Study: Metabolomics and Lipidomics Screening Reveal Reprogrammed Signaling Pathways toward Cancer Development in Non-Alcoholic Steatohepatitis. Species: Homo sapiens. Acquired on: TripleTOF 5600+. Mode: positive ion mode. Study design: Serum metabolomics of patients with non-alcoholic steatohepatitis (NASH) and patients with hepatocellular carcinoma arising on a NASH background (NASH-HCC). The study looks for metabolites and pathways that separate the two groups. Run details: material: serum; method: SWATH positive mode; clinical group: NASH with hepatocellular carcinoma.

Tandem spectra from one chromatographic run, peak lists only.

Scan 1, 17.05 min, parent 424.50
112.8953 <43>, 149.0235 <43>, 161.1341 <32>, 171.1335 <27>, 185.1220 <22>, 207.0332 <34>, 221.0824 <27>, 295.1017 <30>, 343.2582 <23>, 355.2726 <22>, 387.2921 <22>, 393.2945 <22>, 401.2211 <22>, 403.2477 <100>, 404.2570 <24>, 405.1727 <28>, 406.2750 <49>, 407.2144 <36>, 411.1305 <22>, 413.1654 <23>, 414.2950 <29>, 417.2081 <44>, 417.3075 <23>, 419.3365 <26>, 421.2157 <27>, 421.3150 <37>, 422.2480 <21>, 422.3290 <64>

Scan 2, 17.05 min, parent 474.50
112.8938 <15>, 147.0632 <31>, 184.0710 <94>, 207.0276 <15>, 221.0825 <19>, 313.2725 <42>, 337.2718 <16>, 341.0159 <59>, 342.0211 <19>, 343.0125 <15>, 395.2958 <28>, 413.3007 <20>, 415.3167 <21>, 429.0889 <40>, 430.0852 <17>, 431.0807 <19>, 433.3229 <16>, 445.1189 <57>, 446.1183 <22>, 447.1180 <18>, 451.1879 <18>, 461.3034 <24>, 462.1480 <19>, 465.3401 <38>, 466.2924 <100>, 467.2966 <33>, 468.3442 <23>, 469.3616 <15>

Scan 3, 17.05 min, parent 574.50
104.1054 <13>, 184.0708 <7>, 466.3019 <16>, 467.3000 <5>, 484.3127 <2>, 499.2237 <25>, 500.2226 <8>, 501.2249 <4>, 501.3365 <2>, 502.3371 <2>, 507.2425 <3>, 520.3425 <7>, 521.3376 <3>, 523.2203 <8>, 524.2269 <3>, 543.2237 <2>, 555.2593 <2>, 558.2978 <100>, 559.2992 <35>, 560.2969 <18>, 561.2330 <4>, 561.3008 <5>, 562.2967 <5>, 566.3237 <5>, 567.3146 <4>, 568.3418 <23>, 569.3402 <10>, 570.3522 <5>

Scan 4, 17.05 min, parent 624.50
221.0837 <2>, 355.0714 <7>, 356.0691 <2>, 504.2546 <2>, 557.1657 <8>, 558.1633 <3>, 558.2941 <6>, 559.3066 <2>, 606.2958 <4>, 607.2877 <3>, 610.1889 <9>, 611.1824 <7>, 612.1780 <5>, 614.1873 <8>, 615.1889 <5>, 616.1773 <100>, 616.2614 <2>, 617.1820 <98>, 618.1822 <11>

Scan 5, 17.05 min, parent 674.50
227.1982 <4>, 313.1519 <14>, 314.1542 <4>, 329.1458 <6>, 455.1788 <3>, 457.1913 <5>, 479.1748 <3>, 494.1428 <4>, 495.1478 <11>, 558.2894 <5>, 610.1404 <6>, 611.1498 <4>, 614.1787 <8>, 615.1774 <4>, 616.1729 <81>, 617.1755 <33>, 618.1749 <10>, 638.1590 <4>, 639.1554 <3>, 654.1279 <24>, 655.1295 <8>, 661.1711 <4>, 661.2827 <100>, 662.2859 <46>, 663.2905 <14>, 663.4075 <4>, 665.4122 <3>, 672.1408 <6>

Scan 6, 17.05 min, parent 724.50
184.0731 <31>, 227.1989 <19>, 496.1500 <16>, 558.2964 <51>, 616.1707 <60>, 617.1776 <38>, 654.1326 <18>, 655.1318 <72>, 656.1450 <20>, 657.1314 <19>, 673.1455 <23>, 674.1579 <20>, 700.2318 <22>, 701.1364 <39>, 701.2345 <100>, 701.5470 <40>, 702.1291 <30>, 702.2385 <20>, 702.5555 <18>, 703.5685 <28>, 705.4482 <17>, 707.4270 <39>, 708.4241 <17>, 711.4453 <16>, 719.3133 <26>, 720.4609 <18>, 721.2996 <18>, 722.4437 <23>

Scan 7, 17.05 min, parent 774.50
227.2019 <23>, 558.2900 <77>, 616.1794 <100>, 617.1842 <37>, 618.1872 <21>, 750.4923 <28>, 751.4664 <42>, 754.4867 <45>, 755.4737 <22>, 757.3763 <26>, 758.2278 <56>, 758.5697 <36>, 759.2382 <44>, 759.4052 <31>, 760.0779 <20>, 760.2114 <42>, 760.3576 <30>, 760.4117 <21>, 761.2228 <22>, 762.2297 <35>, 762.5136 <36>, 763.4813 <24>, 763.9976 <23>, 764.4720 <22>, 767.4566 <47>, 768.4692 <39>, 769.4492 <20>, 771.4167 <25>

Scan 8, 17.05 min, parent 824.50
227.2043 <16>, 387.1064 <13>, 558.2972 <51>, 559.2982 <19>, 582.2996 <30>, 616.1817 <100>, 617.1793 <35>, 618.1770 <18>, 699.2676 <15>, 767.0239 <17>, 776.0665 <16>, 800.5363 <20>, 801.5493 <14>, 804.9994 <13>, 806.4975 <13>, 806.9362 <15>, 807.4476 <15>, 807.5306 <21>, 808.5252 <37>, 809.1478 <17>, 809.4908 <29>, 812.5153 <13>, 814.5694 <15>, 815.3658 <15>, 815.4965 <19>, 817.3762 <15>, 817.4395 <22>, 819.9834 <13>

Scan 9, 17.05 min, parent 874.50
521.3303 <11>, 542.3233 <12>, 543.3293 <20>, 558.2977 <100>, 559.3047 <31>, 560.2694 <11>, 582.3012 <23>, 616.1747 <74>, 617.1806 <40>, 618.4633 <19>, 654.5237 <16>, 795.3918 <14>, 843.0057 <16>, 851.4951 <13>, 852.3782 <14>, 852.5392 <20>, 852.8133 <14>, 858.5664 <17>, 859.5322 <17>, 860.5345 <11>, 861.4219 <11>, 862.6237 <11>, 863.5136 <15>, 864.4588 <11>, 868.4960 <12>, 869.5768 <13>, 871.5352 <32>, 872.5096 <27>

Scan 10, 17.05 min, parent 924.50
558.2900 <100>, 559.3010 <38>, 582.2888 <26>, 616.1743 <67>, 617.1790 <23>, 690.3710 <28>, 696.3704 <20>, 699.2309 <20>, 712.3395 <17>, 766.0142 <15>, 828.2639 <17>, 842.2382 <32>, 905.3008 <15>, 905.5389 <18>, 906.6177 <15>, 908.2478 <19>, 908.5076 <19>, 910.5158 <22>, 911.4399 <20>, 913.5031 <20>, 913.9128 <15>, 914.4594 <15>, 914.5881 <26>, 915.5375 <20>, 918.3580 <20>, 919.6230 <21>, 920.6451 <17>, 922.0122 <32>

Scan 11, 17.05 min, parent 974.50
558.2940 <100>, 559.2974 <40>, 582.2927 <28>, 616.1794 <49>, 617.1920 <40>, 694.3808 <19>, 696.3796 <18>, 699.2397 <14>, 708.3434 <14>, 753.0557 <19>, 764.3987 <16>, 828.2629 <14>, 840.2689 <15>, 888.2578 <16>, 920.1309 <16>, 922.1699 <27>, 934.1337 <16>, 952.5497 <33>, 954.2403 <18>, 958.5764 <14>, 960.5608 <16>, 963.4169 <14>, 964.3238 <48>, 965.3093 <21>, 968.2272 <21>, 968.5238 <30>, 972.0561 <19>, 972.2542 <18>

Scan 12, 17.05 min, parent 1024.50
499.2166 <16>, 558.2897 <100>, 559.3007 <37>, 560.2909 <13>, 582.2897 <37>, 616.1806 <29>, 617.1752 <27>, 699.2451 <16>, 750.0178 <19>, 972.1501 <13>, 1000.8326 <25>, 1002.5355 <18>, 1003.5955 <32>, 1004.0563 <20>, 1004.5959 <20>, 1005.4834 <20>, 1006.2816 <20>, 1007.4460 <14>, 1007.5273 <18>, 1008.1042 <14>, 1008.6169 <16>, 1011.4084 <14>, 1012.0538 <14>, 1013.3722 <18>, 1014.0987 <20>, 1015.4457 <11>, 1018.4991 <17>, 1022.0402 <21>

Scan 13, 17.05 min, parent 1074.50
499.2170 <26>, 520.3442 <22>, 534.3237 <17>, 542.3231 <13>, 558.2961 <100>, 559.3066 <45>, 560.2952 <17>, 582.2935 <14>, 616.1766 <43>, 617.1778 <29>, 618.1866 <13>, 1010.0499 <24>, 1054.3235 <14>, 1054.5436 <24>, 1054.9563 <19>, 1056.6062 <19>, 1058.0226 <24>, 1058.3304 <27>, 1058.5602 <22>, 1062.6350 <22>, 1063.6912 <42>, 1064.6986 <16>, 1067.0125 <29>, 1068.6914 <35>, 1069.4453 <14>, 1069.6854 <27>, 1070.6161 <24>, 1072.4967 <21>

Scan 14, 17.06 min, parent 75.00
50.0141 <3>, 53.0032 <9>, 53.0386 <12>, 56.0493 <9>, 58.0280 <5>, 59.0485 <100>, 60.0507 <16>, 60.0781 <2>, 61.0301 <8>, 65.0411 <5>, 67.0557 <3>, 69.0448 <15>, 70.0651 <9>, 72.0781 <5>, 73.0622 <4>

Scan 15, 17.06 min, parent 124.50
55.0544 <4>, 58.0644 <52>, 59.0491 <27>, 59.0711 <10>, 61.0328 <4>, 65.0378 <10>, 67.0532 <6>, 70.0656 <3>, 72.0813 <13>, 73.0647 <22>, 77.0381 <5>, 78.0440 <3>, 79.0557 <8>, 80.0470 <4>, 88.0728 <4>, 89.0603 <11>, 91.0544 <7>, 100.0761 <4>, 105.0698 <4>, 108.0806 <12>, 109.0819 <3>, 114.0911 <8>, 115.0525 <5>, 118.0861 <100>, 119.0878 <10>, 120.0812 <7>, 121.0299 <11>, 122.0933 <14>

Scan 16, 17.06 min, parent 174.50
65.0382 <15>, 73.0655 <17>, 77.0375 <21>, 81.0703 <15>, 93.0679 <21>, 105.0678 <21>, 115.0557 <16>, 117.0577 <21>, 117.0910 <14>, 121.0295 <25>, 131.0827 <18>, 133.0634 <20>, 135.0437 <59>, 135.1065 <27>, 142.9976 <13>, 143.0730 <15>, 149.0238 <76>, 152.1454 <13>, 156.0795 <21>, 157.0816 <15>, 158.1020 <32>, 158.1550 <100>, 162.1114 <19>, 163.0398 <23>, 163.1281 <16>, 164.0528 <12>, 170.0991 <19>, 171.1497 <14>

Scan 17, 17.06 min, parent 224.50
57.0678 <17>, 69.0691 <17>, 73.0648 <15>, 77.0360 <24>, 79.0511 <19>, 91.0520 <23>, 93.0676 <26>, 95.0839 <18>, 129.0683 <19>, 145.0985 <23>, 147.1168 <16>, 149.0219 <100>, 155.0709 <16>, 159.0627 <28>, 165.0538 <46>, 165.1255 <35>, 177.0528 <20>, 189.1236 <22>, 205.1580 <84>, 206.1601 <37>, 207.0304 <39>, 207.1722 <17>, 208.0289 <18>, 214.2559 <25>, 217.1071 <28>, 219.1720 <41>, 220.1825 <26>, 222.1156 <24>

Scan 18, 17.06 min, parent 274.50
57.0699 <3>, 121.0300 <4>, 135.0469 <3>, 149.0239 <100>, 150.0277 <13>, 153.0563 <2>, 167.0705 <3>, 201.0481 <5>, 205.0868 <5>, 219.1713 <3>, 223.1345 <35>, 224.1352 <5>, 225.1386 <2>, 251.2031 <2>, 253.2714 <2>, 256.3011 <9>, 265.0226 <3>, 265.1456 <5>, 269.2036 <2>, 270.2810 <4>, 270.3175 <4>

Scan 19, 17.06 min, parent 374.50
59.0493 <35>, 103.0756 <52>, 112.8954 <20>, 149.0237 <100>, 163.1310 <18>, 173.1525 <23>, 175.1322 <48>, 267.0013 <25>, 327.2559 <32>, 341.0932 <21>, 351.1948 <61>, 352.2045 <29>, 353.0495 <39>, 353.2134 <28>, 354.2865 <52>, 355.0694 <48>, 355.2871 <23>, 359.2387 <18>, 365.1663 <18>, 365.2100 <23>, 365.2877 <85>, 366.3030 <27>, 367.1634 <18>, 369.3176 <21>, 371.1029 <27>, 371.2252 <19>, 371.3126 <22>, 372.3152 <49>

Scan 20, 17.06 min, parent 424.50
112.8952 <30>, 149.0236 <24>, 173.1262 <19>, 185.1151 <45>, 221.0817 <21>, 245.2135 <19>, 275.1636 <21>, 341.0126 <21>, 355.2556 <25>, 386.1554 <26>, 391.2928 <24>, 401.3084 <34>, 403.1299 <27>, 403.2426 <100>, 403.3208 <26>, 404.2596 <39>, 405.2426 <36>, 406.2621 <19>, 408.2916 <26>, 409.1876 <23>, 409.2907 <40>, 414.3141 <40>, 415.2428 <21>, 415.3233 <40>, 419.3640 <19>, 420.2996 <21>, 421.2479 <25>, 422.3232 <91>

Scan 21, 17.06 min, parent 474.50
112.8935 <7>, 147.0649 <8>, 184.0730 <100>, 215.1642 <6>, 221.0871 <6>, 313.2740 <21>, 323.2775 <6>, 341.0173 <28>, 342.0157 <7>, 369.1158 <8>, 395.2939 <6>, 413.3079 <8>, 415.3206 <12>, 429.0874 <17>, 430.0894 <8>, 431.0899 <9>, 445.1174 <38>, 446.1198 <12>, 447.1172 <9>, 455.2977 <8>, 457.3936 <10>, 462.2699 <7>, 465.3438 <10>, 466.2992 <61>, 467.2953 <18>, 468.3494 <12>, 469.3219 <6>, 471.3206 <8>

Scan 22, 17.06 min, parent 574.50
104.1051 <10>, 184.0716 <7>, 466.2982 <12>, 467.3040 <3>, 484.3193 <3>, 499.2224 <25>, 500.2218 <8>, 501.2247 <3>, 502.3395 <2>, 520.3403 <4>, 523.2202 <8>, 524.2270 <3>, 543.2243 <3>, 544.2091 <3>, 556.2307 <2>, 558.2955 <100>, 559.3003 <40>, 560.2987 <18>, 561.2406 <7>, 561.3076 <6>, 562.3113 <3>, 563.3102 <4>, 566.3309 <5>, 567.3094 <3>, 567.3441 <3>, 568.3392 <20>, 569.3351 <9>, 570.3441 <5>

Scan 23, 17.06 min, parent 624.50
355.0685 <5>, 356.0710 <2>, 557.1586 <9>, 558.1719 <3>, 558.2922 <5>, 559.2908 <2>, 606.2947 <3>, 610.1844 <11>, 611.1805 <6>, 612.1767 <5>, 613.1837 <2>, 614.1751 <9>, 615.1880 <5>, 616.1761 <100>, 617.1816 <42>, 618.1797 <13>, 619.1757 <3>, 619.3697 <4>

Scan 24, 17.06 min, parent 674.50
184.0720 <3>, 227.1981 <3>, 313.1526 <15>, 329.1455 <5>, 429.0874 <3>, 455.1830 <3>, 494.1475 <4>, 495.1487 <10>, 558.2964 <4>, 610.1372 <8>, 611.1428 <3>, 614.1814 <4>, 615.1875 <4>, 616.1753 <75>, 617.1752 <31>, 618.1822 <7>, 654.1286 <23>, 655.1411 <6>, 661.1915 <4>, 661.2822 <100>, 662.2883 <42>, 663.2812 <12>, 663.4044 <3>, 664.3020 <4>, 665.3931 <3>, 666.3958 <3>, 667.3740 <3>, 672.1397 <4>

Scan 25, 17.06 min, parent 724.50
184.0715 <32>, 227.1981 <21>, 329.1452 <14>, 558.2847 <23>, 582.2906 <16>, 611.1470 <21>, 616.1804 <43>, 617.1791 <20>, 654.1284 <24>, 655.1264 <41>, 656.1342 <20>, 661.2688 <21>, 662.2776 <13>, 673.1429 <22>, 692.0880 <13>, 701.2255 <100>, 701.5541 <49>, 702.2352 <12>, 702.5573 <17>, 703.5725 <19>, 706.4146 <18>, 707.4963 <13>, 708.4156 <27>, 715.3424 <15>, 717.3743 <12>, 719.2935 <22>, 719.4524 <25>, 720.2980 <16>

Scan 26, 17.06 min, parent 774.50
227.1976 <25>, 281.0516 <23>, 558.2936 <81>, 559.3016 <23>, 616.1785 <100>, 617.1708 <26>, 678.1195 <24>, 699.2453 <25>, 751.4531 <29>, 751.9993 <25>, 752.4977 <21>, 754.4592 <31>, 756.0931 <35>, 758.2166 <58>, 759.2177 <46>, 759.4364 <21>, 760.2220 <38>, 761.4109 <23>, 763.1927 <25>, 763.4951 <61>, 764.4981 <25>, 765.3111 <22>, 767.3368 <35>, 767.4464 <43>, 768.4522 <25>, 768.5093 <21>, 769.4437 <30>, 770.5076 <22>

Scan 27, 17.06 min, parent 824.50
227.2048 <23>, 558.2950 <100>, 559.2985 <21>, 582.3015 <29>, 616.1773 <100>, 617.1846 <48>, 674.3968 <20>, 802.3971 <22>, 803.4368 <27>, 803.9860 <21>, 804.5045 <28>, 806.5212 <26>, 807.4976 <33>, 808.5056 <59>, 810.5076 <21>, 810.7530 <36>, 814.3328 <23>, 814.4591 <21>, 815.4535 <24>, 818.4360 <21>, 818.5900 <23>, 819.3431 <23>, 819.5891 <25>, 820.5948 <33>, 821.2173 <24>, 821.4343 <29>, 821.7231 <29>, 822.5450 <24>

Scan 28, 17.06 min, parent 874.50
499.2116 <19>, 544.5084 <19>, 558.2926 <83>, 559.2997 <24>, 582.3006 <24>, 616.1712 <100>, 617.1849 <52>, 618.1840 <26>, 646.4320 <14>, 655.1368 <16>, 676.3965 <13>, 850.5888 <22>, 852.5005 <16>, 853.4031 <13>, 853.5035 <19>, 857.5439 <19>, 858.4685 <16>, 858.5734 <15>, 860.0333 <16>, 860.1765 <16>, 861.4301 <18>, 863.4401 <26>, 864.4149 <16>, 864.5984 <14>, 867.4127 <16>, 867.4912 <24>, 871.3522 <16>, 871.4185 <13>

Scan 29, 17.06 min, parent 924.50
558.2929 <96>, 559.3066 <25>, 582.2979 <44>, 616.1746 <100>, 617.1710 <33>, 692.3682 <26>, 712.3337 <25>, 750.3051 <35>, 824.2632 <24>, 828.2557 <28>, 840.2355 <57>, 902.3798 <27>, 902.5664 <26>, 904.3747 <24>, 906.6355 <24>, 907.2607 <27>, 907.4045 <44>, 910.2918 <40>, 910.4479 <41>, 911.3745 <25>, 914.2177 <32>, 914.3655 <27>, 914.5820 <35>, 915.5359 <24>, 916.4591 <24>, 918.6295 <25>, 919.4411 <36>, 921.5357 <42>

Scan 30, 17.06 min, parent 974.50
472.5694 <20>, 534.2850 <24>, 558.2936 <100>, 559.2797 <47>, 561.2850 <19>, 582.2882 <32>, 584.2978 <20>, 616.1720 <65>, 617.1740 <29>, 712.3552 <31>, 824.2394 <22>, 844.1955 <27>, 846.2108 <22>, 914.1767 <23>, 932.1473 <21>, 951.3197 <21>, 952.1250 <28>, 953.5555 <26>, 957.5237 <24>, 958.1277 <35>, 959.5203 <21>, 964.5366 <26>, 964.9830 <25>, 966.3542 <79>, 966.5450 <31>, 969.4865 <24>, 971.5601 <41>, 972.1417 <30>

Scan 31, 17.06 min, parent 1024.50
520.3312 <14>, 558.2912 <100>, 559.2961 <30>, 582.2905 <27>, 616.1767 <27>, 710.3649 <13>, 712.3309 <14>, 960.1744 <25>, 974.1274 <20>, 976.0757 <15>, 1001.4744 <17>, 1002.2905 <17>, 1003.2510 <15>, 1003.3992 <17>, 1005.4772 <23>, 1007.4243 <19>, 1008.0300 <21>, 1009.5920 <14>, 1011.4599 <17>, 1012.5856 <26>, 1013.5197 <13>, 1014.5020 <21>, 1017.4729 <30>, 1017.6306 <25>, 1020.2001 <35>, 1020.3117 <14>, 1021.3605 <15>, 1022.3116 <26>

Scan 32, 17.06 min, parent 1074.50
112.8991 <14>, 520.3328 <19>, 558.2949 <100>, 559.2924 <42>, 560.2976 <27>, 582.3012 <39>, 616.1763 <28>, 699.2844 <16>, 978.1461 <20>, 1049.4089 <22>, 1051.6564 <19>, 1053.2927 <30>, 1053.6134 <34>, 1057.6368 <25>, 1058.3442 <14>, 1060.3817 <22>, 1061.4061 <18>, 1061.6389 <14>, 1061.9399 <38>, 1063.5179 <14>, 1063.6929 <22>, 1064.5140 <14>, 1064.5947 <16>, 1067.4050 <42>, 1067.9264 <17>, 1070.4615 <17>, 1070.6696 <17>, 1071.6632 <14>

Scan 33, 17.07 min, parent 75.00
51.0218 <5>, 53.0030 <16>, 53.0388 <2>, 56.0512 <5>, 58.0294 <2>, 58.0677 <8>, 59.0501 <100>, 60.0590 <5>, 60.0823 <5>, 61.0353 <7>, 65.0371 <7>, 67.0519 <6>, 69.0451 <33>, 70.0622 <6>, 72.0471 <5>, 72.0822 <5>, 73.0650 <4>

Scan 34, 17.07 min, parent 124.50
57.0310 <5>, 58.0314 <6>, 58.0641 <70>, 59.0487 <34>, 59.0721 <18>, 65.0361 <21>, 72.0798 <62>, 73.0639 <27>, 77.0368 <10>, 78.0355 <7>, 79.0548 <6>, 80.0467 <7>, 81.0682 <7>, 91.0522 <7>, 93.0576 <5>, 95.0339 <5>, 107.0697 <12>, 108.0782 <12>, 109.0091 <9>, 114.0908 <11>, 115.0558 <12>, 117.0858 <6>, 118.0850 <100>, 119.0893 <13>, 120.0773 <6>, 121.0277 <18>, 121.0819 <8>, 122.0945 <10>

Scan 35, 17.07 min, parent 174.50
55.0532 <26>, 57.0688 <19>, 59.0473 <14>, 65.0372 <19>, 69.0682 <15>, 73.0633 <39>, 77.0378 <22>, 79.0537 <28>, 89.0596 <14>, 91.0528 <28>, 93.0632 <24>, 102.0895 <23>, 105.0698 <23>, 107.0478 <37>, 107.0831 <15>, 117.0723 <17>, 121.0242 <16>, 121.0958 <15>, 133.0632 <20>, 133.0951 <15>, 135.0411 <63>, 135.1072 <23>, 139.1040 <19>, 149.0231 <77>, 158.1527 <100>, 163.0397 <25>, 169.0863 <15>, 170.0991 <18>

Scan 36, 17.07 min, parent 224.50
55.0525 <16>, 57.0687 <15>, 77.0368 <26>, 91.0522 <23>, 93.0690 <16>, 105.0692 <20>, 119.0830 <26>, 121.0269 <20>, 140.9986 <19>, 145.0991 <18>, 149.0214 <100>, 159.0631 <28>, 165.0515 <33>, 165.1255 <53>, 166.1298 <18>, 177.1240 <20>, 189.1281 <17>, 191.0017 <27>, 194.1406 <21>, 200.1964 <22>, 205.1568 <92>, 207.0311 <23>, 207.1633 <26>, 209.1555 <16>, 213.1691 <17>, 214.0934 <18>, 217.1041 <19>, 220.1788 <29>

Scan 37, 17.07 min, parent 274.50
57.0695 <3>, 121.0282 <4>, 135.0453 <3>, 149.0233 <100>, 150.0264 <11>, 153.0567 <2>, 167.0722 <3>, 201.0464 <3>, 205.0855 <6>, 223.1342 <34>, 224.1358 <7>, 225.1339 <2>, 237.1477 <2>, 256.3006 <9>, 257.3026 <2>, 265.1470 <6>, 269.1966 <2>, 270.2836 <3>, 270.3147 <3>

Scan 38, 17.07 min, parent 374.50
59.0488 <28>, 103.0754 <37>, 133.0929 <17>, 135.1052 <19>, 149.0230 <100>, 163.1400 <17>, 173.1519 <19>, 175.1336 <46>, 266.9988 <32>, 293.2068 <18>, 351.1907 <45>, 353.0503 <20>, 353.1987 <20>, 354.2828 <52>, 355.0712 <30>, 355.2142 <18>, 355.2935 <17>, 356.0722 <19>, 357.0658 <18>, 365.1617 <32>, 365.2863 <81>, 366.2922 <25>, 368.1640 <17>, 369.1897 <21>, 371.1104 <22>, 371.2394 <24>, 371.3099 <22>, 372.3119 <44>

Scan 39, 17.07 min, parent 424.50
112.8965 <22>, 133.0884 <18>, 149.0233 <33>, 185.1149 <26>, 295.1045 <22>, 341.0161 <27>, 389.2933 <30>, 399.3073 <18>, 401.1953 <24>, 401.2674 <18>, 403.2389 <100>, 404.2456 <20>, 405.2437 <27>, 406.2717 <35>, 407.2099 <26>, 408.2792 <28>, 409.1449 <18>, 409.1831 <26>, 409.2957 <32>, 411.3025 <18>, 414.3054 <35>, 415.2401 <28>, 415.3199 <28>, 416.2601 <22>, 419.2161 <18>, 420.2971 <22>, 421.2385 <42>, 422.3272 <83>

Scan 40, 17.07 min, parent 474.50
124.9998 <3>, 147.0656 <3>, 184.0732 <100>, 185.0762 <6>, 221.0839 <3>, 313.2728 <8>, 341.0163 <8>, 342.0159 <3>, 369.1183 <3>, 395.2925 <3>, 413.3036 <4>, 415.3234 <5>, 427.3273 <3>, 429.0840 <7>, 445.1209 <9>, 446.1164 <5>, 447.1233 <4>, 451.3134 <2>, 453.2943 <2>, 454.2861 <3>, 457.2768 <2>, 457.4011 <5>, 462.2875 <2>, 465.3378 <2>, 466.2954 <16>, 467.3108 <4>, 468.3083 <2>, 468.3614 <3>

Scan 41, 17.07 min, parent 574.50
104.1077 <11>, 184.0730 <8>, 466.2969 <16>, 467.2968 <6>, 484.3190 <3>, 499.2219 <26>, 500.2240 <7>, 501.2219 <4>, 520.3444 <6>, 521.3412 <3>, 523.2213 <8>, 524.2233 <4>, 543.2283 <3>, 544.2089 <3>, 552.3399 <2>, 554.4377 <3>, 557.2772 <2>, 558.2974 <100>, 559.3000 <36>, 560.2990 <19>, 561.2673 <14>, 562.3057 <6>, 563.3106 <3>, 566.3232 <10>, 567.3317 <4>, 568.3391 <23>, 569.3455 <11>, 570.3538 <7>

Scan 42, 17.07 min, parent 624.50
221.0865 <3>, 355.0717 <9>, 356.0746 <4>, 504.2568 <2>, 557.1595 <9>, 558.1678 <3>, 558.3000 <4>, 610.1793 <10>, 611.1835 <6>, 612.1801 <6>, 614.1814 <10>, 615.1982 <3>, 616.1793 <100>, 617.1833 <57>, 618.1845 <12>, 619.1933 <3>, 619.3904 <4>, 621.3629 <2>

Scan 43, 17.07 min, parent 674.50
227.2026 <4>, 313.1553 <16>, 314.1621 <4>, 329.1463 <9>, 429.0895 <4>, 455.1863 <4>, 457.2029 <4>, 494.1440 <6>, 495.1452 <9>, 496.1486 <3>, 558.2952 <3>, 610.1415 <7>, 614.1841 <6>, 616.1775 <77>, 617.1843 <32>, 618.1788 <11>, 619.1776 <3>, 638.1622 <3>, 653.4005 <4>, 654.1301 <22>, 655.1335 <6>, 661.1782 <8>, 661.2872 <100>, 662.2869 <44>, 663.2939 <11>, 663.4033 <4>, 664.4088 <3>, 672.1475 <6>

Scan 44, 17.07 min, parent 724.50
184.0752 <56>, 227.1995 <43>, 329.1476 <23>, 534.3069 <20>, 558.3037 <42>, 559.3052 <24>, 560.2892 <22>, 616.1725 <100>, 617.1751 <40>, 655.1357 <84>, 661.2765 <61>, 700.2421 <24>, 701.1428 <36>, 701.1825 <21>, 701.2439 <52>, 701.5573 <66>, 702.2471 <23>, 702.5728 <41>, 703.2540 <26>, 703.5746 <29>, 704.4106 <27>, 707.4243 <31>, 708.3967 <51>, 709.4661 <29>, 716.3785 <20>, 719.3113 <28>, 719.4547 <27>, 720.3118 <39>

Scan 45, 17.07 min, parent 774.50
227.2022 <32>, 281.0560 <22>, 336.6903 <21>, 387.0989 <22>, 534.3019 <37>, 558.2983 <65>, 560.3030 <21>, 582.3061 <33>, 616.1791 <100>, 617.1880 <55>, 699.2553 <29>, 700.2670 <24>, 751.4664 <29>, 752.4795 <42>, 755.4802 <56>, 757.2561 <30>, 758.2397 <92>, 759.2281 <84>, 760.2213 <34>, 761.2313 <33>, 761.4409 <22>, 762.4726 <32>, 763.5093 <57>, 766.4434 <21>, 767.4526 <60>, 769.4401 <38>, 770.4767 <24>, 772.4345 <36>

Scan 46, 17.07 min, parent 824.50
387.0997 <27>, 470.5688 <24>, 499.2167 <19>, 518.3288 <23>, 534.2932 <50>, 558.2853 <73>, 559.2964 <20>, 582.2930 <30>, 616.1686 <100>, 617.1721 <54>, 626.6178 <20>, 692.3569 <19>, 785.4042 <20>, 800.5097 <31>, 803.4039 <20>, 803.5777 <23>, 806.5208 <21>, 807.4282 <20>, 808.4979 <74>, 809.4857 <39>, 810.4835 <76>, 812.5239 <25>, 814.5351 <41>, 815.3074 <23>, 818.4314 <33>, 818.5724 <45>, 819.5595 <22>, 821.6092 <21>

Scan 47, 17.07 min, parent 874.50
387.1001 <14>, 534.2963 <26>, 542.3229 <18>, 558.2962 <84>, 559.2971 <19>, 582.2917 <29>, 616.1716 <100>, 617.1665 <39>, 618.4386 <14>, 627.5318 <26>, 678.3922 <14>, 850.5936 <17>, 853.5658 <14>, 854.3881 <15>, 856.4771 <15>, 859.4264 <14>, 860.5456 <28>, 861.3905 <22>, 862.5938 <15>, 863.3569 <16>, 863.5752 <15>, 864.4917 <17>, 867.4763 <15>, 868.4730 <23>, 869.5411 <31>, 870.4729 <29>, 871.5302 <22>, 872.4152 <15>

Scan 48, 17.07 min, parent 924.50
468.5729 <23>, 534.3010 <34>, 558.2894 <92>, 559.2922 <36>, 582.3005 <37>, 616.1751 <100>, 617.1810 <48>, 618.4591 <30>, 690.4035 <35>, 692.3752 <22>, 710.3676 <34>, 770.2973 <29>, 902.5161 <33>, 904.4900 <28>, 906.2605 <54>, 906.4304 <42>, 907.2404 <52>, 907.4285 <27>, 907.5452 <24>, 908.2353 <34>, 912.3443 <23>, 914.6319 <38>, 915.4938 <30>, 916.4976 <38>, 918.0307 <24>, 918.6381 <28>, 919.4855 <47>, 922.5259 <42>

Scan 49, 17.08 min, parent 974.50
499.2278 <24>, 534.2938 <58>, 535.3084 <26>, 558.2935 <100>, 559.3105 <59>, 582.3043 <40>, 616.1733 <63>, 617.1873 <32>, 654.1328 <26>, 690.3880 <39>, 694.3724 <30>, 699.2324 <34>, 706.3647 <27>, 848.2134 <31>, 858.2179 <33>, 951.4543 <45>, 952.5330 <24>, 955.6344 <45>, 958.1709 <24>, 960.1363 <31>, 963.6130 <56>, 965.3339 <30>, 965.5244 <28>, 966.3219 <39>, 968.6019 <28>, 969.2730 <35>, 971.4040 <33>, 972.1528 <42>

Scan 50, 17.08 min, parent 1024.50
534.2909 <65>, 535.3215 <47>, 544.5226 <27>, 558.2945 <100>, 559.2984 <46>, 582.2903 <45>, 616.1760 <92>, 700.2373 <36>, 856.2291 <34>, 936.1597 <31>, 1000.4817 <37>, 1002.5945 <45>, 1006.5114 <48>, 1006.7407 <70>, 1008.0789 <86>, 1010.0797 <43>, 1010.4783 <32>, 1011.5881 <32>, 1012.0979 <32>, 1013.4911 <37>, 1014.7054 <43>, 1016.1229 <37>, 1016.6845 <30>, 1017.5694 <32>, 1019.2405 <27>, 1020.3860 <48>, 1021.5592 <54>, 1022.6076 <43>

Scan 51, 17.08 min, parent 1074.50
520.3317 <23>, 534.3019 <67>, 535.3024 <23>, 558.2924 <100>, 559.3073 <40>, 560.2830 <45>, 582.2938 <41>, 616.1916 <70>, 699.2485 <26>, 988.1091 <22>, 1051.0266 <41>, 1051.5120 <41>, 1054.6073 <32>, 1055.2980 <34>, 1055.6259 <48>, 1059.5278 <37>, 1059.7067 <34>, 1061.3964 <41>, 1061.6224 <30>, 1062.6487 <27>, 1063.8574 <50>, 1065.8760 <23>, 1066.5208 <41>, 1066.6691 <23>, 1066.8306 <27>, 1070.6288 <21>, 1071.5621 <28>, 1071.7024 <35>
